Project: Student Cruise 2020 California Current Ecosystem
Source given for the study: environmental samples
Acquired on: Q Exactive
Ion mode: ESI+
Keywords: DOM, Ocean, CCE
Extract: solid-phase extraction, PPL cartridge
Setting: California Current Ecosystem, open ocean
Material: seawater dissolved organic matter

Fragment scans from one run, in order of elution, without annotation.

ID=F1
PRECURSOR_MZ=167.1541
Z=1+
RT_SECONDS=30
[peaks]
ion 84.9602: 100
ion 102.9706: 25
ion 120.9810: 15
ion 125.0710: 3
ion 143.9968: 6
ion 167.1542: 72

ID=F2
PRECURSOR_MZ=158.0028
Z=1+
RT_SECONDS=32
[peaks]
ion 78.9976: 20
ion 97.0080: 61
ion 98.0969: 3
ion 106.9923: 89
ion 111.9687: 12
ion 125.0027: 100
ion 129.9790: 3
ion 158.0026: 3

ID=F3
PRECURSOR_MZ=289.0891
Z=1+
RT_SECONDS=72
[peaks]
ion 83.0496: 1
ion 109.0650: 1
ion 110.0603: 1
ion 111.0446: 1
ion 116.0709: 1
ion 121.0651: 1
ion 126.0554: 1
ion 127.0392: 1
ion 128.0707: 1
ion 135.0440: 1
ion 161.0597: 1
ion 167.0822: 1
ion 257.0621: 1
ion 257.1287: 1
ion 271.0718: 1
ion 271.1037: 1
ion 271.1305: 2
ion 289.0894: 100

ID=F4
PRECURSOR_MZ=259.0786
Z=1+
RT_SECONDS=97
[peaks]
ion 91.0545: 2
ion 99.0443: 2
ion 102.0552: 2
ion 110.0601: 3
ion 111.0444: 3
ion 116.0707: 2
ion 121.0649: 2
ion 126.0551: 2
ion 128.0706: 3
ion 130.0863: 3
ion 137.0595: 2
ion 152.0703: 2
ion 185.0947: 4
ion 199.1084: 3
ion 227.1042: 2
ion 241.1210: 3
ion 244.9933: 2
ion 259.0787: 100

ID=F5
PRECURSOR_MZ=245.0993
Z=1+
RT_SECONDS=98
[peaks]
ion 83.0498: 3
ion 84.0450: 2
ion 99.0445: 3
ion 102.0556: 2
ion 109.0652: 2
ion 111.0445: 4
ion 121.0649: 2
ion 125.0600: 2
ion 126.0554: 3
ion 128.0710: 3
ion 138.0555: 2
ion 139.0393: 3
ion 142.0499: 4
ion 146.0812: 5
ion 149.0601: 2
ion 170.0818: 2
ion 227.1406: 3
ion 245.0994: 100

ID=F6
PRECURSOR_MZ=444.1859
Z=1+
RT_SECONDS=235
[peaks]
ion 215.1065: 37
ion 285.1122: 41
ion 303.1227: 45
ion 331.1175: 61
ion 345.1331: 59
ion 349.1286: 47
ion 359.1126: 38
ion 363.1065: 60
ion 363.1439: 60
ion 373.1282: 46
ion 377.1264: 45
ion 381.1140: 66
ion 391.0997: 39
ion 391.1390: 99
ion 409.1103: 64
ion 409.1566: 100
ion 427.1215: 39
ion 444.1801: 74

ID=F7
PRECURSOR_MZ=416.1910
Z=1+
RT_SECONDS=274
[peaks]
ion 257.1171: 49
ion 275.0916: 48
ion 275.1276: 48
ion 289.1072: 54
ion 303.1228: 72
ion 317.1385: 53
ion 321.0969: 79
ion 321.1335: 52
ion 331.1181: 51
ion 335.1121: 70
ion 335.1489: 70
ion 349.0912: 53
ion 349.1284: 60
ion 353.1230: 66
ion 363.1440: 92
ion 367.1017: 62
ion 381.1172: 100
ion 381.1549: 90

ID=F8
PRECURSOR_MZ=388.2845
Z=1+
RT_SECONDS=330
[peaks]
ion 247.0966: 10
ion 265.1072: 10
ion 275.0917: 9
ion 275.1278: 12
ion 293.1022: 17
ion 293.1382: 10
ion 303.1230: 9
ion 307.1175: 9
ion 307.1540: 9
ion 311.1125: 13
ion 321.0967: 13
ion 321.1335: 14
ion 325.1279: 12
ion 335.1489: 12
ion 339.1074: 12
ion 353.1223: 12
ion 353.1600: 16
ion 388.2861: 100

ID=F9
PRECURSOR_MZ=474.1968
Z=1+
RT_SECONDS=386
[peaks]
ion 259.0964: 48
ion 273.1122: 47
ion 287.0915: 60
ion 287.1276: 48
ion 301.1070: 63
ion 319.1176: 65
ion 329.1017: 53
ion 329.1383: 49
ion 347.1123: 79
ion 361.1280: 61
ion 365.1228: 48
ion 379.1383: 100
ion 389.1640: 52
ion 407.1324: 77
ion 407.1715: 60
ion 425.1374: 69
ion 439.1513: 54
ion 474.1906: 54

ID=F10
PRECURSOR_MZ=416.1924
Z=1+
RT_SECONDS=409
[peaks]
ion 93.0704: 91
ion 143.0257: 95
ion 201.0910: 52
ion 219.1013: 54
ion 233.1169: 54
ion 243.1015: 51
ion 247.0964: 58
ion 261.1115: 68
ion 289.1063: 90
ion 303.1217: 55
ion 307.1167: 74
ion 317.1010: 52
ion 321.1321: 99
ion 335.1115: 57
ion 339.1431: 67
ion 349.1268: 100
ion 367.1375: 99
ion 381.1526: 57

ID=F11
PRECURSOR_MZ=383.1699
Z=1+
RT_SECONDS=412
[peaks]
ion 157.1009: 48
ion 185.0958: 55
ion 189.0909: 54
ion 199.1118: 56
ion 203.1065: 60
ion 213.0912: 56
ion 217.0861: 49
ion 227.1067: 71
ion 231.1013: 75
ion 245.1170: 100
ion 259.1328: 58
ion 273.1119: 85
ion 287.1277: 77
ion 291.1229: 70
ion 305.1382: 90
ion 333.1333: 67
ion 351.1414: 51
ion 383.1681: 60

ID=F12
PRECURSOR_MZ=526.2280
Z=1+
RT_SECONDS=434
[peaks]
ion 109.0651: 45
ion 121.0649: 41
ion 123.0805: 42
ion 135.0806: 40
ion 311.1280: 57
ion 325.1439: 43
ion 339.1224: 42
ion 353.1374: 52
ion 371.1491: 60
ion 381.1295: 43
ion 385.1664: 44
ion 399.1398: 48
ion 413.1558: 49
ion 417.1530: 48
ion 431.1683: 62
ion 459.1585: 67
ion 477.1749: 100
ion 491.1843: 71

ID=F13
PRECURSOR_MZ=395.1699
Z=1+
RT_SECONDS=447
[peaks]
ion 171.1167: 28
ion 197.0965: 30
ion 211.1119: 33
ion 215.1069: 41
ion 229.1219: 39
ion 239.1072: 36
ion 243.1014: 42
ion 257.1170: 51
ion 271.1332: 34
ion 275.1283: 28
ion 285.1128: 49
ion 299.1281: 36
ion 303.1234: 44
ion 317.1388: 54
ion 335.1497: 31
ion 345.1332: 32
ion 363.1429: 35
ion 395.1685: 100

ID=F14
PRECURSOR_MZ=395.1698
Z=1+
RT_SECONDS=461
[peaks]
ion 173.0959: 40
ion 187.1115: 43
ion 201.0910: 39
ion 211.1124: 40
ion 215.1068: 61
ion 229.1220: 58
ion 243.1015: 57
ion 243.1377: 39
ion 257.1170: 77
ion 271.1333: 39
ion 275.1278: 43
ion 285.1125: 59
ion 289.1432: 39
ion 299.1280: 40
ion 303.1232: 54
ion 317.1384: 68
ion 363.1415: 55
ion 395.1681: 100

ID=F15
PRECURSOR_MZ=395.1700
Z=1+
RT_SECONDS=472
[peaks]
ion 187.1116: 42
ion 201.0913: 43
ion 211.1122: 42
ion 215.1069: 72
ion 225.0914: 45
ion 229.1222: 67
ion 243.1015: 62
ion 243.1382: 42
ion 257.1174: 80
ion 271.1332: 49
ion 275.1280: 45
ion 285.1123: 66
ion 285.1489: 45
ion 299.1282: 44
ion 303.1231: 67
ion 317.1385: 69
ion 363.1444: 57
ion 395.1688: 100

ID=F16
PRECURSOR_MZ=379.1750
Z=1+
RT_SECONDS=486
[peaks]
ion 171.1166: 42
ion 185.0958: 37
ion 199.1121: 52
ion 213.0913: 39
ion 213.1275: 41
ion 227.1066: 57
ion 241.1221: 69
ion 245.1167: 41
ion 255.1382: 41
ion 259.1334: 51
ion 269.1176: 56
ion 273.1487: 39
ion 287.1282: 67
ion 301.1437: 68
ion 319.1544: 47
ion 329.1388: 44
ion 347.1495: 62
ion 379.1740: 100

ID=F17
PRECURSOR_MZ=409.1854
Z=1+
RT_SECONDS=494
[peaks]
ion 95.0496: 100
ion 96.0529: 46
ion 211.1119: 44
ion 215.1065: 51
ion 229.1225: 53
ion 239.1071: 49
ion 243.1379: 53
ion 253.1222: 50
ion 257.1173: 56
ion 271.1331: 81
ion 285.1485: 49
ion 299.1278: 75
ion 313.1431: 44
ion 317.1383: 59
ion 331.1537: 65
ion 359.1485: 51
ion 377.1588: 68
ion 409.1901: 92

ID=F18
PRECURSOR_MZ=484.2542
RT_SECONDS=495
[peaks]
ion 127.0391: 51
ion 241.1227: 46
ion 269.1175: 58
ion 283.1330: 48
ion 297.1124: 53
ion 315.1227: 57
ion 329.1383: 72
ion 339.1591: 46
ion 343.1170: 51
ion 347.1487: 47
ion 357.1331: 85
ion 357.1706: 59
ion 375.1434: 74
ion 389.1554: 60
ion 403.1323: 48
ion 417.1441: 67
ion 417.2022: 50
ion 435.1582: 100

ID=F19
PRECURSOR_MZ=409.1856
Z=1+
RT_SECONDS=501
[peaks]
ion 171.1171: 36
ion 183.1165: 38
ion 211.1118: 45
ion 215.1065: 37
ion 229.1224: 47
ion 239.1073: 44
ion 243.1379: 42
ion 257.1173: 53
ion 271.1331: 54
ion 285.1486: 37
ion 299.1280: 61
ion 299.1643: 39
ion 317.1384: 57
ion 327.1595: 39
ion 331.1540: 47
ion 345.1705: 37
ion 377.1566: 46
ion 409.1899: 100

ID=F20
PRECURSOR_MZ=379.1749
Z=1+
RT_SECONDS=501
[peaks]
ion 157.1011: 35
ion 171.1166: 36
ion 199.1117: 42
ion 213.0914: 32
ion 213.1274: 32
ion 227.1067: 52
ion 241.1221: 54
ion 245.1171: 39
ion 259.1325: 48
ion 269.1176: 39
ion 283.1333: 31
ion 287.1281: 55
ion 301.1438: 61
ion 319.1547: 43
ion 329.1384: 34
ion 329.1752: 32
ion 347.1491: 44
ion 379.1734: 100

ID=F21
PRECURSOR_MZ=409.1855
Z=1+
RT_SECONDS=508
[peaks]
ion 119.0858: 43
ion 157.1013: 40
ion 211.1120: 52
ion 215.1071: 51
ion 229.1223: 63
ion 239.1072: 62
ion 243.1015: 46
ion 243.1380: 44
ion 257.1172: 60
ion 271.1331: 65
ion 285.1122: 46
ion 299.1281: 67
ion 299.1641: 39
ion 317.1386: 70
ion 331.1539: 63
ion 359.1468: 39
ion 377.1591: 62
ion 409.1908: 100

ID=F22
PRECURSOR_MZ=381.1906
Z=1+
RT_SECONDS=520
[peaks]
ion 119.0857: 57
ion 173.0960: 60
ion 183.1172: 56
ion 187.1117: 64
ion 201.0908: 63
ion 215.1066: 81
ion 225.1274: 54
ion 229.0865: 60
ion 229.1221: 95
ion 243.1012: 56
ion 243.1381: 97
ion 257.1173: 56
ion 271.1331: 92
ion 289.1439: 100
ion 303.1592: 84
ion 331.1540: 61
ion 349.1655: 75
ion 381.1945: 58

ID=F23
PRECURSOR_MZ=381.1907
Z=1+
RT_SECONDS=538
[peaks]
ion 157.1010: 59
ion 187.1120: 57
ion 201.0911: 62
ion 201.1275: 61
ion 211.1119: 71
ion 215.1068: 78
ion 225.1278: 59
ion 229.0865: 60
ion 229.1222: 100
ion 243.1015: 60
ion 243.1378: 97
ion 257.1179: 74
ion 271.1328: 95
ion 289.1434: 88
ion 303.1589: 89
ion 317.1380: 67
ion 331.1536: 69
ion 349.1646: 72

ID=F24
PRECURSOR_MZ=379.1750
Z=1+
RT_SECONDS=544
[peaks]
ion 133.1012: 47
ion 157.1010: 48
ion 171.1166: 61
ion 199.1117: 65
ion 213.1276: 59
ion 227.1069: 71
ion 241.1227: 66
ion 245.1166: 54
ion 259.1327: 63
ion 269.1171: 61
ion 269.1533: 46
ion 287.1277: 78
ion 301.1432: 63
ion 301.1797: 65
ion 319.1543: 46
ion 329.1749: 59
ion 347.1489: 52
ion 379.1729: 100

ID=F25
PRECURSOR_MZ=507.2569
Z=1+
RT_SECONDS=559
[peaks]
ion 81.0705: 69
ion 93.0703: 84
ion 95.0492: 64
ion 95.0860: 77
ion 105.0702: 77
ion 107.0858: 89
ion 109.0652: 100
ion 109.1017: 60
ion 119.0858: 100
ion 121.1015: 73
ion 123.0805: 65
ion 131.0859: 62
ion 133.1013: 70
ion 135.0806: 61
ion 145.1016: 61
ion 149.0960: 62
ion 173.0962: 76
ion 475.1943: 64

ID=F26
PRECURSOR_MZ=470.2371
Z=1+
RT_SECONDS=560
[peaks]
ion 107.0858: 46
ion 133.1014: 46
ion 164.1067: 50
ion 241.1229: 44
ion 283.1337: 51
ion 301.1443: 58
ion 311.1286: 58
ion 315.1602: 52
ion 329.1394: 67
ion 343.1552: 89
ion 361.1656: 78
ion 371.1501: 59
ion 375.1814: 56
ion 389.1569: 73
ion 393.1933: 44
ion 403.1695: 64
ion 421.1842: 100
ion 434.2684: 61

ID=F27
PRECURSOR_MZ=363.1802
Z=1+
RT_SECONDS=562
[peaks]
ion 81.0704: 70
ion 95.0860: 67
ion 107.0859: 44
ion 173.0959: 47
ion 183.1168: 49
ion 197.1324: 47
ion 211.1120: 56
ion 225.1272: 77
ion 229.1222: 58
ion 243.1379: 67
ion 253.1222: 56
ion 257.1535: 46
ion 271.1328: 71
ion 285.1485: 75
ion 303.1591: 65
ion 331.1537: 64
ion 331.1906: 61
ion 363.1790: 100

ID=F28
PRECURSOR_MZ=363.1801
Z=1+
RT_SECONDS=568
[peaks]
ion 107.0858: 49
ion 157.1012: 50
ion 173.0960: 45
ion 183.1166: 46
ion 211.1120: 54
ion 225.1275: 76
ion 229.1224: 63
ion 243.1378: 87
ion 253.1222: 67
ion 257.1535: 57
ion 271.1331: 84
ion 285.1486: 78
ion 303.1593: 70
ion 313.1800: 45
ion 331.1539: 89
ion 331.1907: 54
ion 345.2066: 51
ion 363.1786: 100

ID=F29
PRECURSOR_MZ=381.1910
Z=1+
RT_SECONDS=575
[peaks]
ion 107.0858: 54
ion 145.1012: 58
ion 159.1167: 55
ion 161.0961: 52
ion 173.0960: 54
ion 187.1115: 55
ion 201.1272: 68
ion 211.1118: 76
ion 215.1066: 75
ion 229.1219: 100
ion 243.1380: 98
ion 257.1174: 54
ion 261.1490: 54
ion 271.1331: 90
ion 289.1437: 84
ion 303.1592: 60
ion 317.1383: 60
ion 349.1640: 53

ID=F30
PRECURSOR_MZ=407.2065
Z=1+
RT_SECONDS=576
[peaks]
ion 93.0703: 51
ion 105.0703: 48
ion 107.0859: 57
ion 145.1012: 53
ion 157.1009: 55
ion 171.1164: 47
ion 213.1276: 62
ion 227.1070: 49
ion 227.1419: 47
ion 255.1382: 70
ion 269.1539: 69
ion 283.1333: 50
ion 297.1489: 70
ion 315.1595: 84
ion 329.1751: 58
ion 357.1700: 51
ion 375.1811: 57
ion 407.2108: 100
